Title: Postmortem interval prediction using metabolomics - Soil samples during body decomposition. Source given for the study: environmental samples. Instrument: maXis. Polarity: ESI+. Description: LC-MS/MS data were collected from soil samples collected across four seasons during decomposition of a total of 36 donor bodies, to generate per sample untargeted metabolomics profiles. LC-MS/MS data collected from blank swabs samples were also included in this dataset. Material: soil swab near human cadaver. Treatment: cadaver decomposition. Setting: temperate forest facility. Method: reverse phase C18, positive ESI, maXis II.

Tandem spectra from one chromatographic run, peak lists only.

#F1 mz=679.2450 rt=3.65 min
337.0519:6%
337.1044:52%
338.1018:9%
365.0730:11%
365.1317:100%
366.1389:22%
367.1402:5%
367.1715:5%

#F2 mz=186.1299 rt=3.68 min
97.0969:21%
133.0924:27%
144.9849:23%
163.0866:22%
163.1118:25%
164.1170:25%
167.1083:42%
170.0525:27%
181.0293:10%
186.1312:100%

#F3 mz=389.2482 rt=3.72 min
105.0296:3%
109.0274:3%
151.0848:3%
165.0636:4%
167.0381:4%
215.0662:7%
217.0480:3%
217.0833:14%
218.0780:7%
310.1197:4%
337.1045:4%
339.1091:3%
340.1273:3%
351.1754:4%
353.1875:6%
369.1229:4%
387.2444:9%
389.2507:100%

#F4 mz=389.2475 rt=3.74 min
165.0618:5%
165.0976:7%
173.1190:5%
195.0824:5%
207.0231:6%
217.0836:8%
251.0993:6%
309.0986:5%
319.1007:7%
329.0969:5%
332.1865:5%
337.0938:5%
346.9180:6%
351.1125:6%
353.2462:7%
387.1763:7%
387.2309:34%
389.2466:100%

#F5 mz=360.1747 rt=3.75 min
95.0487:8%
105.0348:14%
111.0800:7%
143.1078:6%
153.0919:5%
163.0742:100%
164.0784:10%
167.0124:5%
179.0638:7%
263.1114:6%
273.1680:9%
285.0440:6%
289.2140:8%
311.2281:5%
325.1967:7%
334.0711:8%
342.1204:8%
343.2183:9%

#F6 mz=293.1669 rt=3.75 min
91.0459:59%
95.0787:65%
105.0707:71%
139.1132:85%
159.0617:66%
179.1317:66%
181.1303:55%
193.1365:58%
195.0536:58%
203.0245:68%
209.0436:56%
209.1208:60%
222.1007:58%
275.1242:73%
276.1653:100%
277.0685:81%
291.1048:76%
291.1543:82%

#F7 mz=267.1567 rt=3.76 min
97.1021:14%
99.0183:14%
111.0432:16%
143.1391:11%
148.1252:10%
161.0922:8%
163.0699:15%
173.0782:12%
190.1150:14%
197.9455:8%
203.0036:19%
203.1031:13%
215.0110:12%
246.0778:12%
249.1434:17%
259.0850:11%
261.0595:11%
267.1543:100%

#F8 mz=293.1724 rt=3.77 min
107.0840:10%
126.0673:13%
155.1130:12%
165.0875:16%
173.0916:12%
187.0803:11%
189.1638:13%
209.1157:10%
211.1078:17%
213.1456:10%
239.1377:15%
269.0092:14%
274.1658:10%
275.1850:16%
277.1317:12%
277.1679:16%
291.1649:29%
293.1711:100%

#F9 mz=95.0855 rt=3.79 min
91.0621:15%
95.0876:100%

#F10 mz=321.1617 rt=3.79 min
97.1032:18%
105.0280:11%
189.1163:14%
217.0486:14%
233.0744:13%
235.1319:15%
246.0778:16%
252.1290:15%
262.0964:16%
275.1241:15%
276.1778:16%
279.1454:17%
303.2127:13%
304.2140:12%
319.0883:22%
319.1111:15%
319.1903:22%
321.1659:100%

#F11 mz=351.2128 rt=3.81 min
101.0555:8%
109.1038:9%
195.1005:8%
209.0474:8%
210.0809:9%
227.0583:12%
251.0950:12%
251.1268:11%
271.2601:8%
277.1341:9%
281.1196:9%
291.1187:11%
331.1907:9%
333.2066:8%
344.0260:8%
349.0912:9%
349.1524:37%
349.1985:100%

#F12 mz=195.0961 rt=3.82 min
123.0693:17%
171.0362:17%
195.0985:100%
